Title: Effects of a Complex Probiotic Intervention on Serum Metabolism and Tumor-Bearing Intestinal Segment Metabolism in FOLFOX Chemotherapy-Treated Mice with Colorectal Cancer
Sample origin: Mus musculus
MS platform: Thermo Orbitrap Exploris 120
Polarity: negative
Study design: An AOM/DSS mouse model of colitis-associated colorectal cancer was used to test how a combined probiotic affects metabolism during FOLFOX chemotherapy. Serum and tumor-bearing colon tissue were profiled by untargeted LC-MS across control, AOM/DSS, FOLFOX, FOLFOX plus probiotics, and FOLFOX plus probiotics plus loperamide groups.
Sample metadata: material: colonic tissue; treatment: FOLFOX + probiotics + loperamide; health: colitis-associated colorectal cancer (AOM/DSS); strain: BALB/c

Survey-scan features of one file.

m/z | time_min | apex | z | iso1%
244.166 | 3.62 | 1.3e5 | - | -
77.054 | 3.63 | 8.2e5 | - | -
231.098 | 3.63 | 4.2e5 | - | -
120.038 | 3.63 | 3.2e5 | - | -
102.027 | 3.63 | 1.8e5 | - | -
254.014 | 3.64 | 7.8e5 | 1 | 7
262.954 | 3.64 | 3.3e5 | - | -
446.150 | 3.64 | 2.1e5 | - | -
201.996 | 3.64 | 1.6e5 | - | -
404.103 | 3.65 | 1.0e6 | 1 | 14
324.049 | 3.65 | 6.2e5 | - | -
76.039 | 3.65 | 6.1e5 | - | -
99.008 | 3.65 | 5.8e5 | - | -
120.029 | 3.65 | 3.6e5 | - | -
221.003 | 3.65 | 3.1e5 | - | -
278.012 | 3.65 | 2.7e5 | - | -
487.176 | 3.65 | 2.5e5 | 1 | 20
299.005 | 3.65 | 1.8e5 | - | -
381.007 | 3.65 | 1.7e5 | - | -
365.030 | 3.65 | 1.6e5 | - | -
170.045 | 3.65 | 1.6e5 | - | -
483.132 | 3.65 | 1.3e5 | - | -
215.032 | 3.66 | 1.2e6 | - | -
367.103 | 3.66 | 1.1e6 | - | -
359.118 | 3.66 | 4.8e5 | - | -
283.028 | 3.66 | 4.1e5 | - | -
217.029 | 3.66 | 3.6e5 | - | -
266.069 | 3.66 | 1.7e5 | - | -
113.024 | 3.66 | 1.4e5 | - | -
171.077 | 3.66 | 1.4e5 | - | -
480.121 | 3.68 | 1.5e6 | 1 | 14
195.050 | 3.68 | 1.1e6 | 1 | 8
298.113 | 3.68 | 1.0e6 | 1 | 10
311.108 | 3.68 | 7.9e5 | - | -
267.071 | 3.68 | 4.1e5 | - | -
200.032 | 3.68 | 3.7e5 | - | -
399.003 | 3.68 | 3.7e5 | - | -
432.173 | 3.68 | 3.4e5 | 1 | 19
562.124 | 3.68 | 3.3e5 | - | -
496.095 | 3.68 | 2.6e5 | - | -
484.166 | 3.68 | 2.4e5 | - | -
225.060 | 3.68 | 2.3e5 | - | -
504.082 | 3.68 | 2.3e5 | - | -
586.085 | 3.68 | 2.0e5 | - | -
362.084 | 3.68 | 2.0e5 | - | -
483.096 | 3.68 | 1.9e5 | - | -
492.193 | 3.68 | 1.8e5 | - | -
566.168 | 3.68 | 1.7e5 | - | -
502.102 | 3.68 | 1.6e5 | - | -
173.092 | 3.68 | 1.5e5 | - | -
481.007 | 3.68 | 1.4e5 | - | -
402.163 | 3.69 | 6.3e5 | - | -
414.092 | 3.69 | 5.8e5 | - | -
737.223 | 3.69 | 4.4e5 | - | -
400.097 | 3.69 | 4.3e5 | - | -
420.100 | 3.69 | 4.0e5 | - | -
739.200 | 3.69 | 3.6e5 | - | -
537.215 | 3.69 | 3.5e5 | - | -
361.136 | 3.69 | 2.4e5 | - | -
401.091 | 3.69 | 2.0e5 | - | -
388.147 | 3.69 | 1.9e5 | - | -
113.035 | 3.69 | 1.8e5 | - | -
458.126 | 3.69 | 1.7e5 | - | -
267.024 | 3.69 | 1.5e5 | - | -
474.104 | 3.69 | 1.4e5 | - | -
171.006 | 3.70 | 1.2e6 | - | -
428.107 | 3.70 | 1.1e6 | - | -
595.199 | 3.70 | 7.8e5 | - | -
657.198 | 3.70 | 7.1e5 | - | -
154.062 | 3.70 | 6.2e5 | - | -
318.095 | 3.70 | 4.5e5 | - | -
253.049 | 3.70 | 4.1e5 | - | -
576.192 | 3.70 | 3.8e5 | - | -
338.097 | 3.70 | 3.7e5 | - | -
187.108 | 3.70 | 3.3e5 | - | -
597.178 | 3.70 | 3.2e5 | - | -
197.021 | 3.70 | 3.2e5 | - | -
513.195 | 3.70 | 2.9e5 | - | -
317.001 | 3.70 | 2.8e5 | - | -
245.088 | 3.70 | 2.4e5 | - | -
211.996 | 3.70 | 2.3e5 | - | -
354.071 | 3.70 | 2.3e5 | - | -
436.074 | 3.70 | 1.8e5 | - | -
152.995 | 3.70 | 1.6e5 | - | -
302.100 | 3.71 | 9.4e5 | - | -
180.054 | 3.71 | 4.3e5 | - | -
131.082 | 3.71 | 4.1e5 | - | -
228.063 | 3.71 | 4.0e5 | - | -
123.902 | 3.71 | 3.9e5 | - | -
210.053 | 3.71 | 3.7e5 | - | -
130.050 | 3.71 | 3.7e5 | - | -
114.019 | 3.71 | 2.9e5 | - | -
274.990 | 3.71 | 2.9e5 | - | -
345.094 | 3.71 | 2.6e5 | - | -
341.107 | 3.71 | 2.3e5 | - | -
156.004 | 3.71 | 1.6e5 | - | -
425.129 | 3.72 | 8.5e5 | - | -
324.092 | 3.72 | 8.0e5 | 1 | 11
431.142 | 3.72 | 4.8e5 | - | -
85.029 | 3.72 | 2.4e5 | - | -
237.083 | 3.72 | 2.0e5 | - | -
328.235 | 3.72 | 1.3e5 | - | -
217.046 | 3.73 | 1.5e6 | - | -
471.149 | 3.73 | 1.2e6 | - | -
231.061 | 3.73 | 7.8e5 | - | -
409.161 | 3.73 | 7.3e5 | - | -
296.050 | 3.73 | 6.3e5 | - | -
640.184 | 3.73 | 4.5e5 | - | -
572.181 | 3.73 | 4.1e5 | - | -
578.195 | 3.73 | 3.6e5 | - | -
594.164 | 3.73 | 2.5e5 | - | -
156.030 | 3.73 | 1.7e5 | - | -
457.134 | 3.73 | 1.6e5 | - | -
173.056 | 3.73 | 1.4e5 | - | -
275.098 | 3.73 | 1.3e5 | - | -
405.064 | 3.74 | 1.5e6 | 1 | 14
429.103 | 3.74 | 1.4e6 | - | -
134.049 | 3.74 | 1.3e6 | - | -
191.019 | 3.74 | 1.0e6 | 1 | 9
574.100 | 3.74 | 9.8e5 | - | -
562.090 | 3.74 | 9.3e5 | - | -
107.066 | 3.74 | 8.4e5 | - | -
558.131 | 3.74 | 7.8e5 | - | -
399.056 | 3.74 | 7.7e5 | 1 | 21
552.117 | 3.74 | 7.6e5 | - | -
299.025 | 3.74 | 7.3e5 | - | -
411.077 | 3.74 | 7.1e5 | - | -
580.113 | 3.74 | 7.0e5 | - | -
305.044 | 3.74 | 6.8e5 | - | -
488.160 | 3.74 | 6.6e5 | 1 | 15
293.098 | 3.74 | 4.4e5 | - | -
299.111 | 3.74 | 4.2e5 | - | -
404.088 | 3.74 | 3.9e5 | - | -
590.073 | 3.74 | 3.9e5 | 1 | 19
568.091 | 3.74 | 3.8e5 | - | -
421.038 | 3.74 | 3.6e5 | - | -
147.042 | 3.74 | 3.4e5 | - | -
494.174 | 3.74 | 3.3e5 | - | -
87.008 | 3.74 | 3.3e5 | - | -
336.049 | 3.74 | 3.1e5 | - | -
556.162 | 3.74 | 3.0e5 | - | -
468.060 | 3.74 | 2.8e5 | - | -
135.980 | 3.74 | 2.5e5 | - | -
230.066 | 3.74 | 2.5e5 | - | -
151.062 | 3.74 | 2.5e5 | - | -
273.071 | 3.74 | 2.4e5 | - | -
749.146 | 3.74 | 2.3e5 | - | -
484.115 | 3.74 | 2.1e5 | - | -
743.135 | 3.74 | 1.9e5 | - | -
183.970 | 3.74 | 1.8e5 | - | -
380.057 | 3.74 | 1.8e5 | - | -
209.029 | 3.74 | 1.6e5 | - | -
427.051 | 3.74 | 1.6e5 | - | -
334.006 | 3.74 | 1.5e5 | - | -
302.044 | 3.74 | 1.4e5 | - | -
304.060 | 3.75 | 1.4e6 | 1 | 10
331.054 | 3.75 | 1.0e6 | - | -
353.036 | 3.75 | 9.1e5 | 1 | 13
512.111 | 3.75 | 6.3e5 | - | -
349.089 | 3.75 | 5.7e5 | - | -
506.098 | 3.75 | 5.3e5 | 1 | 20
596.084 | 3.75 | 4.4e5 | 1 | 20
245.970 | 3.75 | 3.1e5 | - | -
250.057 | 3.75 | 3.0e5 | - | -
490.129 | 3.75 | 3.0e5 | - | -
518.125 | 3.75 | 2.9e5 | - | -
522.070 | 3.75 | 2.8e5 | - | -
320.091 | 3.75 | 2.7e5 | - | -
136.964 | 3.75 | 2.7e5 | - | -
765.118 | 3.75 | 2.6e5 | - | -
243.061 | 3.75 | 2.6e5 | - | -
235.045 | 3.75 | 2.2e5 | - | -
251.984 | 3.75 | 2.1e5 | - | -
602.096 | 3.75 | 1.9e5 | - | -
771.131 | 3.75 | 1.7e5 | - | -
500.089 | 3.75 | 1.6e5 | - | -
209.040 | 3.75 | 1.3e5 | - | -
496.143 | 3.75 | 1.3e5 | - | -
474.074 | 3.75 | 1.3e5 | - | -
490.042 | 3.75 | 1.3e5 | - | -
681.145 | 3.75 | 1.3e5 | - | -
244.022 | 3.75 | 1.3e5 | - | -
612.055 | 3.75 | 1.3e5 | - | -
365.057 | 3.76 | 9.3e5 | - | -
359.045 | 3.76 | 9.2e5 | 1 | 13
228.048 | 3.76 | 7.3e5 | 1 | 9
160.024 | 3.76 | 7.0e5 | - | -
528.081 | 3.76 | 6.0e5 | - | -
534.093 | 3.76 | 5.3e5 | - | -
375.017 | 3.76 | 5.1e5 | - | -
162.030 | 3.76 | 4.6e5 | - | -
381.031 | 3.76 | 4.2e5 | - | -
234.062 | 3.76 | 4.0e5 | - | -
305.134 | 3.76 | 3.6e5 | - | -
357.005 | 3.76 | 3.4e5 | - | -
550.065 | 3.76 | 3.2e5 | - | -
544.053 | 3.76 | 2.6e5 | - | -
422.039 | 3.76 | 2.5e5 | - | -
288.119 | 3.76 | 2.4e5 | - | -
703.128 | 3.76 | 2.2e5 | - | -
